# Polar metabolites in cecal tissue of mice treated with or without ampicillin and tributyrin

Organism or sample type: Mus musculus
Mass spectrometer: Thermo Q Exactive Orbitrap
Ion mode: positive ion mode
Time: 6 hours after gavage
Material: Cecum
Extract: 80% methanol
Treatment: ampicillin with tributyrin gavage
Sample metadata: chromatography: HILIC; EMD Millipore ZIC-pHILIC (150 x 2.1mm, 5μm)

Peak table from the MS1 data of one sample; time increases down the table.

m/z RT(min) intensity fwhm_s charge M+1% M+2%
152.070 10.60 2.1e5 23 - - -
139.098 10.60 2.0e5 95 - - -
204.028 10.60 1.5e5 15 - - -
159.092 10.60 1.5e5 17 - - -
230.186 10.60 1.5e5 13 - - -
146.060 10.60 1.2e5 15 - - -
117.102 10.60 1.1e5 65 - - -
206.095 10.60 1.1e5 11 - - -
157.071 10.60 1.1e5 17 - - -
231.098 10.60 1.1e5 17 - - -
132.081 10.60 1.0e5 19 - - -
322.187 10.60 1.0e5 13 - - -
371.148 10.60 9.9e4 19 - - -
105.052 10.60 8.3e4 17 - - -
102.066 10.60 8.1e4 52 - - -
152.065 10.60 7.2e4 19 - - -
150.117 10.60 6.8e4 17 - - -
107.070 10.60 6.4e4 25 - - -
217.118 10.60 6.3e4 15 - - -
212.139 10.60 5.9e4 8 - - -
278.223 10.60 5.7e4 59 - - -
251.054 10.63 2.4e5 31 - - -
188.054 10.63 2.1e5 15 - - -
126.055 10.63 1.3e5 69 - - -
244.111 10.63 1.1e5 15 - - -
168.096 10.63 8.2e4 72 - - -
113.071 10.63 8.1e4 63 - - -
262.069 10.63 8.0e4 11 - - -
60.057 10.63 7.4e4 8 - - -
230.158 10.63 6.9e4 23 - - -
194.022 10.63 6.4e4 27 - - -
467.189 10.64 2.3e5 19 1 25 5
483.163 10.64 2.2e5 19 1 23 8
678.277 10.64 2.0e5 21 1 30 10
213.123 10.66 5.9e5 48 - - -
224.113 10.66 3.8e5 15 - - -
176.128 10.66 2.1e5 19 - - -
315.158 10.66 1.5e5 23 - - -
249.061 10.66 1.2e5 15 - - -
265.143 10.66 9.5e4 15 - - -
246.095 10.66 9.3e4 15 - - -
273.048 10.66 9.1e4 10 - - -
84.056 10.66 8.5e4 67 - - -
196.097 10.66 8.5e4 15 - - -
257.074 10.66 6.6e4 11 - - -
201.087 10.66 6.4e4 19 - - -
105.067 10.66 6.3e4 10 - - -
203.103 10.66 5.8e4 17 - - -
141.139 10.66 5.8e4 13 - - -
124.059 10.66 5.7e4 52 - - -
462.234 10.67 8.2e4 19 - - -
153.041 10.70 2.2e5 15 - - -
148.060 10.70 2.0e5 21 - - -
191.164 10.70 1.3e5 59 - - -
144.150 10.70 1.2e5 21 - - -
219.097 10.70 1.2e5 17 - - -
213.094 10.70 1.0e5 44 - - -
113.107 10.70 1.0e5 21 - - -
174.076 10.70 9.4e4 21 - - -
188.103 10.70 8.3e4 19 - - -
172.097 10.70 8.1e4 52 - - -
129.066 10.70 8.0e4 50 - - -
207.159 10.70 6.7e4 55 - - -
265.035 10.70 6.7e4 15 - - -
199.121 10.70 6.0e4 19 - - -
154.134 10.73 2.9e5 17 1 15 -
156.102 10.73 7.9e4 57 - - -
120.102 10.73 7.3e4 17 - - -
212.187 10.73 6.3e4 13 - - -
278.211 10.73 6.1e4 19 - - -
631.123 10.73 3.6e5 13 1 26 5
479.090 10.73 9.0e4 13 1 18 -
236.080 10.76 2.5e5 17 - - -
175.023 10.76 1.2e5 23 - - -
190.996 10.76 1.2e5 19 - - -
303.071 10.76 9.0e4 15 - - -
655.334 10.77 8.2e4 19 1 35 10
84.081 10.79 6.5e5 17 1 5 -
114.091 10.79 4.4e5 44 - - -
144.982 10.79 4.2e5 12 - - -
220.106 10.79 3.1e5 17 - - -
74.024 10.79 2.2e5 29 - - -
168.065 10.79 2.2e5 19 1 13 -
341.174 10.79 1.4e5 13 - - -
143.082 10.79 1.2e5 63 - - -
197.005 10.79 9.1e4 12 - - -
212.978 10.79 7.7e4 13 - - -
87.063 10.79 6.3e4 55 - - -
175.108 10.82 7.2e4 13 - - -
277.085 10.82 7.2e4 15 - - -
108.057 10.82 6.2e4 10 - - -
105.067 10.82 6.2e4 10 - - -
473.218 10.83 1.6e5 25 1 23 4
172.133 10.86 3.9e5 99 - - -
160.108 10.86 2.9e5 12 - - -
252.049 10.86 2.5e5 33 - - -
146.980 10.86 2.2e5 103 - - -
276.126 10.86 1.6e5 17 - - -
103.086 10.86 1.6e5 61 - - -
242.102 10.86 1.4e5 17 - - -
237.112 10.86 1.4e5 13 - - -
164.037 10.86 1.3e5 12 - - -
145.097 10.86 1.3e5 15 - - -
111.055 10.86 1.2e5 88 - - -
265.155 10.86 1.1e5 12 - - -
192.123 10.86 8.8e4 13 - - -
187.108 10.86 8.2e4 34 - - -
146.027 10.86 8.0e4 12 - - -
261.121 10.86 7.1e4 21 - - -
221.092 10.86 6.9e4 12 - - -
89.060 10.86 6.7e4 31 - - -
123.055 10.89 5.5e5 130 - - -
144.982 10.89 4.7e5 10 - - -
134.081 10.89 4.2e5 8 - - -
175.058 10.89 2.1e5 10 - - -
106.086 10.89 2.0e5 90 - - -
245.161 10.89 1.7e5 10 - - -
240.109 10.89 1.4e5 12 - - -
278.065 10.89 1.3e5 12 - - -
228.196 10.89 1.2e5 88 - - -
64.016 10.89 1.1e5 34 - - -
170.117 10.89 1.1e5 61 - - -
209.069 10.89 1.1e5 34 - - -
208.064 10.89 1.1e5 12 - - -
140.082 10.89 8.3e4 65 - - -
180.087 10.89 7.9e4 15 - - -
78.956 10.89 7.1e4 13 - - -
198.076 10.89 6.6e4 17 - - -
110.071 10.89 6.2e4 57 - - -
256.165 10.89 6.1e4 25 - - -
242.115 10.92 1.5e5 6 - - -
312.111 10.92 1.5e5 10 - - -
151.035 10.92 1.4e5 19 - - -
215.139 10.92 1.2e5 40 - - -
144.048 10.92 9.7e4 27 - - -
124.039 10.92 9.4e4 50 - - -
151.096 10.92 9.3e4 59 - - -
120.081 10.92 6.7e4 15 - - -
176.092 10.95 3.8e5 12 - - -
142.134 10.95 1.9e5 10 - - -
271.140 10.95 1.4e5 8 - - -
176.165 10.95 8.3e4 8 - - -
80.049 10.95 8.2e4 13 - - -
445.165 10.96 1.5e5 40 1 17 -
519.114 10.96 7.8e4 25 1 26 -
327.158 10.98 7.6e5 11 - - -
121.081 10.98 6.2e5 8 - - -
159.113 10.98 3.7e5 10 - - -
131.081 10.98 3.6e5 12 - - -
461.139 10.99 1.2e5 34 1 15 15
75.075 11.02 7.3e5 10 - - -
126.091 11.02 4.3e5 8 - - -
231.134 11.02 2.2e5 8 - - -
79.021 11.05 3.9e5 101 - - -
221.186 11.14 4.6e5 8 - - -
75.075 11.17 4.9e5 13 - - -
77.091 11.17 4.7e5 27 - - -
101.107 11.21 7.2e5 8 - - -
73.084 11.21 3.9e5 13 - - -
260.053 11.21 2.4e5 10 - - -
71.068 11.24 2.8e5 8 - - -
229.155 11.27 6.6e5 15 - - -
589.173 11.28 1.4e5 13 1 25 -
517.169 11.28 1.1e5 13 1 20 -
605.147 11.28 6.9e4 13 1 25 8
130.159 11.30 3.7e5 115 - - -
119.016 11.30 2.4e5 12 - - -
228.098 11.30 1.5e5 13 - - -
190.144 11.30 1.4e5 10 - - -
155.118 11.30 8.9e4 8 - - -
158.092 11.33 6.8e5 13 - - -
152.057 11.33 6.5e5 17 - - -
192.074 11.33 5.3e5 15 - - -
186.087 11.33 5.2e5 13 - - -
123.055 11.33 4.3e5 12 - - -
277.089 11.33 4.0e5 15 - - -
61.040 11.33 3.8e5 60 - - -
213.123 11.33 3.1e5 17 - - -
208.048 11.33 2.4e5 15 - - -
73.076 11.33 2.3e5 17 - - -
131.118 11.33 2.3e5 13 - - -
116.107 11.33 2.1e5 13 - - -
128.070 11.33 1.8e5 12 - - -
235.080 11.33 1.6e5 21 - - -
171.090 11.33 1.6e5 13 - - -
189.135 11.33 1.4e5 8 - - -
140.082 11.33 1.4e5 15 - - -
172.144 11.33 1.3e5 10 - - -
99.091 11.33 1.2e5 12 - - -
127.087 11.33 1.1e5 21 - - -
127.123 11.33 1.0e5 8 - - -
209.069 11.33 1.0e5 17 - - -
188.092 11.33 9.5e4 13 - - -
111.092 11.33 9.2e4 8 - - -
217.068 11.33 8.7e4 8 - - -
153.066 11.33 7.5e4 12 - - -
83.085 11.33 7.4e4 19 - - -
168.065 11.33 7.3e4 8 - - -
253.129 11.33 7.0e4 10 - - -
338.342 11.33 5.7e4 15 - - -
